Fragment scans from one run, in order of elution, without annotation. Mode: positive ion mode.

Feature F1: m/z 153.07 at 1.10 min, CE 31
MZ=136.04 y=1000
MZ=107.06 y=317

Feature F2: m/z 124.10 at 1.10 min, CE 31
MZ=124.09 y=1000
MZ=97.14 y=39
MZ=106.13 y=24
MZ=80.22 y=23
MZ=81.10 y=18
MZ=94.96 y=16
MZ=82.57 y=15
MZ=77.94 y=13
MZ=105.19 y=11

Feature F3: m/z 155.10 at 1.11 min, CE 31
MZ=137.09 y=1000
MZ=138.08 y=919
MZ=109.10 y=281
MZ=108.10 y=260
MZ=107.11 y=86
MZ=136.17 y=78

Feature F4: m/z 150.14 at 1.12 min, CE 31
MZ=133.06 y=1000
MZ=104.15 y=308

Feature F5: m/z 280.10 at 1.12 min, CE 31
MZ=262.13 y=1000

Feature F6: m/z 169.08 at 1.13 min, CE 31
MZ=141.05 y=1000
MZ=152.04 y=277
MZ=151.07 y=156
MZ=142.11 y=69
MZ=126.01 y=67

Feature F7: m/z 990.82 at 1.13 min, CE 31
MZ=973.17 y=1000
MZ=738.02 y=808
MZ=926.18 y=747
MZ=648.43 y=478
MZ=810.75 y=453
MZ=486.99 y=400
MZ=736.67 y=353
MZ=723.33 y=329
MZ=826.06 y=297
MZ=971.40 y=209

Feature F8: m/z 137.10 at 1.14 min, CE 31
MZ=137.05 y=1000
MZ=119.02 y=640
MZ=81.11 y=443
MZ=95.16 y=281
MZ=90.16 y=127
MZ=100.11 y=122
MZ=65.05 y=107
MZ=91.10 y=90
MZ=118.15 y=86
MZ=85.06 y=69

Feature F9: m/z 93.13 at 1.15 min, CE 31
MZ=75.04 y=1000
MZ=57.08 y=117

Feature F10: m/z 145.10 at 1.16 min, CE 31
MZ=85.11 y=1000
MZ=127.08 y=471
MZ=86.11 y=62
MZ=103.17 y=42

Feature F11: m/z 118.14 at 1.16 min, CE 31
MZ=72.14 y=1000

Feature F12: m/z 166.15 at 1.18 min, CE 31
MZ=148.91 y=1000
MZ=120.10 y=110
MZ=138.15 y=51
MZ=123.09 y=43

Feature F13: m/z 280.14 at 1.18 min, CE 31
MZ=262.12 y=1000

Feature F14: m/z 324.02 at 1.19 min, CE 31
MZ=307.00 y=1000

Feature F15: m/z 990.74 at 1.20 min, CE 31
MZ=663.92 y=1000
MZ=810.60 y=446
MZ=825.89 y=284
MZ=664.97 y=154
MZ=811.68 y=150
MZ=906.77 y=86
MZ=649.05 y=80
MZ=648.45 y=70
MZ=524.26 y=59
MZ=597.50 y=40

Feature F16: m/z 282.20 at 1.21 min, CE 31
MZ=150.11 y=1000

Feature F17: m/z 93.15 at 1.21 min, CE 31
MZ=75.11 y=1000
MZ=57.14 y=108

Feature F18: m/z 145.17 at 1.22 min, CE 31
MZ=85.13 y=1000
MZ=127.08 y=468
MZ=86.12 y=62
MZ=103.08 y=47
MZ=84.26 y=41

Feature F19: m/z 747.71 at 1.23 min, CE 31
MZ=692.27 y=1000
MZ=502.80 y=985
MZ=584.20 y=694
MZ=695.22 y=660
MZ=730.05 y=543
MZ=423.08 y=474
MZ=466.09 y=456
MZ=711.23 y=452
MZ=484.11 y=355
MZ=523.14 y=290

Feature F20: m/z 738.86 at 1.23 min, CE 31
MZ=719.16 y=1000
MZ=702.08 y=785
MZ=656.28 y=624
MZ=486.84 y=388
MZ=701.47 y=376
MZ=626.30 y=375
MZ=316.05 y=371
MZ=250.28 y=230
MZ=573.15 y=224
MZ=484.14 y=198

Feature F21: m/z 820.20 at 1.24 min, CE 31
MZ=738.22 y=1000
MZ=770.95 y=749
MZ=657.24 y=547
MZ=759.23 y=500
MZ=770.08 y=496
MZ=658.63 y=492
MZ=728.76 y=444
MZ=619.47 y=435
MZ=567.47 y=428
MZ=740.12 y=424

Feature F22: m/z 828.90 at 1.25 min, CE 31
MZ=648.63 y=1000
MZ=486.83 y=851
MZ=810.72 y=643
MZ=325.06 y=186
MZ=661.31 y=134
MZ=747.41 y=123
MZ=738.17 y=109
MZ=729.86 y=102
MZ=666.38 y=95
MZ=773.53 y=93

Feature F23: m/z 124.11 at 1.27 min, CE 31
MZ=107.05 y=1000

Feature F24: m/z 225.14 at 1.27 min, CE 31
MZ=208.20 y=1000

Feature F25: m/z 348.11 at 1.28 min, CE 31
MZ=136.04 y=1000
MZ=330.12 y=215
MZ=119.12 y=61
MZ=137.12 y=42

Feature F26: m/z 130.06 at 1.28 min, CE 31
MZ=84.05 y=1000

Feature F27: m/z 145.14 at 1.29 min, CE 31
MZ=85.14 y=1000
MZ=127.06 y=443
MZ=86.13 y=61
MZ=103.07 y=50

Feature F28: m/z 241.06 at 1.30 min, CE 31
MZ=196.06 y=1000
MZ=128.23 y=301
MZ=84.09 y=223
MZ=144.17 y=159
MZ=197.08 y=114
MZ=224.08 y=80
MZ=241.25 y=61
MZ=213.22 y=53
MZ=223.09 y=44

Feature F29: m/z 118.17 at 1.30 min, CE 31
MZ=72.09 y=1000
MZ=100.09 y=41

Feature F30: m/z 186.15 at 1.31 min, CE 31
MZ=169.09 y=1000
MZ=140.19 y=163
MZ=168.19 y=49

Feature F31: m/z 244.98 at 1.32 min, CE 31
MZ=113.17 y=1000

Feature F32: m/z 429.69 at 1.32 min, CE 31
MZ=341.15 y=1000
MZ=353.23 y=357
MZ=186.17 y=302
MZ=293.95 y=223
MZ=388.17 y=206
MZ=342.22 y=178
MZ=162.08 y=158
MZ=412.30 y=129
MZ=329.68 y=95
MZ=169.04 y=92

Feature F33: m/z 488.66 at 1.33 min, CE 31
MZ=164.13 y=1000
MZ=326.19 y=314
MZ=245.06 y=144
MZ=165.13 y=105
MZ=470.05 y=60

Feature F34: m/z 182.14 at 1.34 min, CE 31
MZ=165.03 y=1000
MZ=136.11 y=260

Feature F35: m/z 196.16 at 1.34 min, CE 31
MZ=177.99 y=1000
MZ=196.07 y=288
MZ=164.04 y=85
MZ=178.98 y=81

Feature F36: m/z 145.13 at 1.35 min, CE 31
MZ=85.11 y=1000
MZ=127.14 y=299

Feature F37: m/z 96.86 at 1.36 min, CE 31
MZ=69.14 y=1000
MZ=79.04 y=371
MZ=55.24 y=229
MZ=97.12 y=160
MZ=54.45 y=51

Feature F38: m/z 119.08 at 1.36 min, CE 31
MZ=101.04 y=1000
MZ=72.14 y=691
MZ=100.10 y=145
MZ=73.21 y=56

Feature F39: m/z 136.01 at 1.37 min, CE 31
MZ=119.05 y=1000
MZ=107.17 y=80
MZ=89.19 y=48

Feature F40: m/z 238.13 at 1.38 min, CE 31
MZ=220.09 y=1000
MZ=194.12 y=236
MZ=221.07 y=93
MZ=192.13 y=83
MZ=178.09 y=47

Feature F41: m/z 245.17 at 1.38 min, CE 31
MZ=175.15 y=1000
MZ=157.12 y=989
MZ=214.10 y=890
MZ=115.09 y=347
MZ=158.14 y=263
MZ=172.10 y=91
MZ=203.11 y=80
MZ=176.20 y=70
MZ=215.19 y=67
MZ=127.12 y=64

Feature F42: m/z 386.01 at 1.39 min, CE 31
MZ=250.07 y=1000
MZ=134.17 y=55

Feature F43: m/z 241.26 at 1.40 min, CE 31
MZ=196.12 y=1000
MZ=128.13 y=306
MZ=84.11 y=229
MZ=144.17 y=178
MZ=197.15 y=124
MZ=241.25 y=66
MZ=213.15 y=61
MZ=223.11 y=54
MZ=222.19 y=52
MZ=168.22 y=41

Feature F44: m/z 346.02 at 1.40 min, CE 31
MZ=152.13 y=1000

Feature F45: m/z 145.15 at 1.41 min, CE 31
MZ=85.13 y=1000
MZ=127.06 y=434
MZ=86.17 y=63
MZ=103.09 y=48

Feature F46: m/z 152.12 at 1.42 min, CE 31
MZ=135.00 y=1000
MZ=107.10 y=292
MZ=123.12 y=266
MZ=109.12 y=161
MZ=134.34 y=134
MZ=133.10 y=109
MZ=124.12 y=75

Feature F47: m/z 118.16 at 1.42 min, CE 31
MZ=72.26 y=1000

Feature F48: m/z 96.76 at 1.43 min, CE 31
MZ=69.15 y=1000
MZ=79.06 y=478
MZ=67.03 y=129
MZ=68.26 y=124
MZ=96.66 y=108
MZ=55.09 y=79

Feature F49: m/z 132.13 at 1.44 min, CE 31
MZ=86.12 y=1000

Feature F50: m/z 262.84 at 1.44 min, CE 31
MZ=132.17 y=1000
MZ=230.99 y=430
MZ=203.07 y=317
MZ=245.03 y=277
MZ=243.98 y=208
MZ=172.93 y=204
MZ=187.04 y=200
MZ=131.12 y=158
MZ=248.92 y=94
MZ=216.06 y=76

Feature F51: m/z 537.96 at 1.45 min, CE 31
MZ=245.05 y=1000
MZ=406.65 y=439
MZ=528.79 y=61
MZ=529.48 y=40

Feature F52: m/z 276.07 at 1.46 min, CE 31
MZ=258.14 y=1000
MZ=145.13 y=391

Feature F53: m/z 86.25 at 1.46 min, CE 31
MZ=69.08 y=1000

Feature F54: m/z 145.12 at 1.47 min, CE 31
MZ=85.15 y=1000
MZ=127.04 y=313
MZ=86.13 y=45

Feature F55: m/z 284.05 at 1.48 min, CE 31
MZ=152.19 y=1000

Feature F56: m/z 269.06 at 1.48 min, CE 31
MZ=137.20 y=1000

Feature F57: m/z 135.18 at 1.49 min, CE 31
MZ=89.12 y=1000

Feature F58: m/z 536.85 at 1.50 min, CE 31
MZ=268.96 y=1000

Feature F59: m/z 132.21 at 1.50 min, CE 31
MZ=86.12 y=1000

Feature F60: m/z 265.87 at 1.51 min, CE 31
MZ=191.06 y=1000
MZ=251.00 y=411
MZ=180.10 y=304
MZ=234.07 y=263
MZ=247.03 y=203
MZ=219.10 y=189
MZ=192.05 y=188
MZ=248.19 y=182
MZ=190.03 y=181
MZ=220.06 y=130

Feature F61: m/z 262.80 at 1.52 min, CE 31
MZ=204.17 y=1000
MZ=231.01 y=745
MZ=186.91 y=419
MZ=216.02 y=402
MZ=131.14 y=392
MZ=234.33 y=354
MZ=132.21 y=339
MZ=245.12 y=333
MZ=173.02 y=288
MZ=243.95 y=287

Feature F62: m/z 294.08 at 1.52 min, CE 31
MZ=276.18 y=1000

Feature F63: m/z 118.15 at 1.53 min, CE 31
MZ=72.12 y=1000

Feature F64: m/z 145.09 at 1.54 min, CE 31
MZ=85.10 y=1000
MZ=127.18 y=391
MZ=86.08 y=65
MZ=103.15 y=44

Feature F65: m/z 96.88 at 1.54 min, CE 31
MZ=69.08 y=1000
MZ=79.04 y=862
MZ=55.23 y=740
MZ=67.91 y=119
MZ=57.22 y=73

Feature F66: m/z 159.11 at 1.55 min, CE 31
MZ=99.15 y=1000
MZ=100.10 y=611
MZ=141.10 y=174
MZ=117.10 y=101

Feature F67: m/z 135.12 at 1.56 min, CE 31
MZ=89.16 y=1000

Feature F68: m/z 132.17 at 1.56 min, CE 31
MZ=86.19 y=1000

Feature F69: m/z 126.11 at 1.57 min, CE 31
MZ=109.15 y=1000

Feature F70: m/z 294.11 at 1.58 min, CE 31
MZ=276.16 y=1000

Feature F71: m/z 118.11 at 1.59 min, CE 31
MZ=72.13 y=1000

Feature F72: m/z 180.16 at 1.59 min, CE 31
MZ=137.15 y=1000
MZ=163.14 y=796
MZ=180.17 y=629
MZ=162.15 y=552
MZ=134.14 y=535
MZ=133.13 y=493
MZ=135.06 y=382
MZ=138.23 y=311
MZ=110.13 y=179
MZ=161.34 y=148

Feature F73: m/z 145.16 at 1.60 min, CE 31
MZ=85.12 y=1000
MZ=127.07 y=448
MZ=86.11 y=58
MZ=103.10 y=46

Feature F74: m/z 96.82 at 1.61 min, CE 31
MZ=69.18 y=1000
MZ=79.13 y=352
MZ=55.09 y=190
MZ=96.99 y=146

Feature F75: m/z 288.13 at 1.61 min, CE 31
MZ=270.14 y=1000

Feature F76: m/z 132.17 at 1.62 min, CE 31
MZ=86.14 y=1000

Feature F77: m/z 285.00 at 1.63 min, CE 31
MZ=153.07 y=1000

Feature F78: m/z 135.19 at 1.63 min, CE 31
MZ=89.12 y=1000

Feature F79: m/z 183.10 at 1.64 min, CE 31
MZ=155.05 y=1000
MZ=156.13 y=68
MZ=126.07 y=50
MZ=135.11 y=43

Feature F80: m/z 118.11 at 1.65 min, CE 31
MZ=72.15 y=1000

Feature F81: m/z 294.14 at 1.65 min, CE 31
MZ=276.15 y=1000
MZ=210.30 y=182
MZ=275.06 y=113

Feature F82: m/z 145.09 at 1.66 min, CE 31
MZ=85.12 y=1000
MZ=127.06 y=463
MZ=86.10 y=56
MZ=103.07 y=50

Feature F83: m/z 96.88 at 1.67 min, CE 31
MZ=69.08 y=1000
MZ=79.11 y=469
MZ=55.07 y=324
MZ=96.97 y=91
MZ=68.08 y=56
MZ=67.28 y=50

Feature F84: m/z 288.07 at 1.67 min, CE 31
MZ=270.15 y=1000

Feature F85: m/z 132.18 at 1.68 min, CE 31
MZ=86.15 y=1000

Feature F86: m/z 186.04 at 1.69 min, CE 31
MZ=167.06 y=1000
MZ=110.11 y=933
MZ=169.04 y=650
MZ=168.12 y=584
MZ=170.07 y=564
MZ=157.03 y=234
MZ=140.21 y=177
MZ=139.15 y=171
MZ=143.01 y=135
MZ=123.13 y=133

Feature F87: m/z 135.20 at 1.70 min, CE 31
MZ=89.22 y=1000

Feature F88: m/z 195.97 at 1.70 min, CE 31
MZ=163.95 y=1000
MZ=138.16 y=349
MZ=133.08 y=197
MZ=89.09 y=192
MZ=178.05 y=159
MZ=177.06 y=146
MZ=154.04 y=80
MZ=151.02 y=76
MZ=179.12 y=44

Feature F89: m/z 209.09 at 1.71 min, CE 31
MZ=192.03 y=1000

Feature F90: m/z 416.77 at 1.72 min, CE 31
MZ=209.16 y=1000
MZ=192.13 y=208

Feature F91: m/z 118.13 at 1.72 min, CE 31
MZ=72.11 y=1000

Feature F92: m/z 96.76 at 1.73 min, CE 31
MZ=69.17 y=1000
MZ=67.28 y=550
MZ=70.06 y=177
MZ=79.16 y=100

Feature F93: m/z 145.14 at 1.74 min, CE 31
MZ=85.13 y=1000
MZ=127.06 y=475
MZ=86.11 y=51
MZ=103.11 y=47

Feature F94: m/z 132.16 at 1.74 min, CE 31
MZ=86.21 y=1000

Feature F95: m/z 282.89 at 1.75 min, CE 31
MZ=137.09 y=1000
MZ=264.10 y=60

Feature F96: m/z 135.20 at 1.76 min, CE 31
MZ=89.25 y=1000

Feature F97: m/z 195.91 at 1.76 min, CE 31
MZ=163.98 y=1000
MZ=154.12 y=395
MZ=149.12 y=340
MZ=138.20 y=290
MZ=178.08 y=205
MZ=89.06 y=167
MZ=133.11 y=149
MZ=177.06 y=124
MZ=137.10 y=103
MZ=179.03 y=58

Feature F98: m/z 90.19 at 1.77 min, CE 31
MZ=72.07 y=1000
MZ=61.94 y=462
MZ=73.19 y=98

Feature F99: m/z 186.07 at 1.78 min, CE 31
MZ=167.10 y=1000
MZ=110.08 y=938
MZ=169.10 y=679
MZ=168.23 y=622
MZ=170.11 y=564
MZ=157.15 y=256
MZ=139.14 y=212
MZ=140.15 y=176
MZ=123.26 y=166
MZ=143.12 y=153

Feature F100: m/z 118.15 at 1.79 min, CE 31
MZ=72.11 y=1000

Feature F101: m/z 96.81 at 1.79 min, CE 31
MZ=69.12 y=1000
MZ=55.12 y=747
MZ=79.21 y=473
MZ=97.08 y=195
MZ=80.41 y=162
MZ=87.97 y=106
MZ=82.14 y=58

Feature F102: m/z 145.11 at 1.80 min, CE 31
MZ=85.14 y=1000
MZ=127.07 y=471
MZ=86.20 y=63
MZ=103.20 y=46

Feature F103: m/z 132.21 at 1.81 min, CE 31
MZ=86.15 y=1000

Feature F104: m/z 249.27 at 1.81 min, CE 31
MZ=137.14 y=1000
MZ=178.20 y=420
MZ=249.19 y=294
MZ=85.12 y=258
MZ=113.14 y=233
MZ=95.13 y=202
MZ=122.15 y=179
MZ=221.23 y=165
MZ=81.11 y=142
MZ=138.26 y=126

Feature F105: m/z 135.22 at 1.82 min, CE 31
MZ=89.13 y=1000

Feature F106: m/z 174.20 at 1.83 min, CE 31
MZ=128.17 y=1000
MZ=127.29 y=205

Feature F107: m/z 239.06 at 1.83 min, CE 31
MZ=193.07 y=1000
MZ=222.02 y=218
MZ=221.04 y=132

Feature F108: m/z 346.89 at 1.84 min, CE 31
MZ=174.19 y=1000
MZ=128.18 y=43

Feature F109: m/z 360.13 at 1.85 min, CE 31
MZ=198.11 y=1000

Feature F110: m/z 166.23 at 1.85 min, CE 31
MZ=120.11 y=1000

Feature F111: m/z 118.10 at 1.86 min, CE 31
MZ=72.12 y=1000

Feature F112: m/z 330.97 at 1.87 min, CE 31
MZ=166.10 y=1000
MZ=120.19 y=51

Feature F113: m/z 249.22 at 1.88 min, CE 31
MZ=137.16 y=1000
MZ=178.15 y=398
MZ=249.24 y=240
MZ=113.16 y=228
MZ=85.10 y=201
MZ=122.12 y=168
MZ=221.19 y=165
MZ=95.20 y=165
MZ=81.10 y=124
MZ=138.25 y=90

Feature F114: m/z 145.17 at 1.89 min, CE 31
MZ=85.12 y=1000
MZ=127.06 y=471
MZ=86.11 y=60
MZ=103.16 y=49

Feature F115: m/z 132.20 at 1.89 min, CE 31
MZ=86.14 y=1000

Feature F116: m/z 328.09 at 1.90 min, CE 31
MZ=310.19 y=1000

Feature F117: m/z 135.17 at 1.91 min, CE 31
MZ=89.13 y=1000

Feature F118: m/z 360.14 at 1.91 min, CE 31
MZ=198.10 y=1000

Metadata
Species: Rattus norvegicus
MS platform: Thermo Q Exactive Orbitrap
Study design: Study of cerebral metabolite pools in rat brain after acute cocaine injection and after withdrawal following repeated cocaine, compared with controls.
Sample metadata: material: brain tissue; method: positive mode, reversed phase C18-PFP; chromatography: Reversed phase; ACE Excel 2 C18-PFP (100 x 2.1mm, 2um)
Data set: Cocaine administration and withdrawal
Accession: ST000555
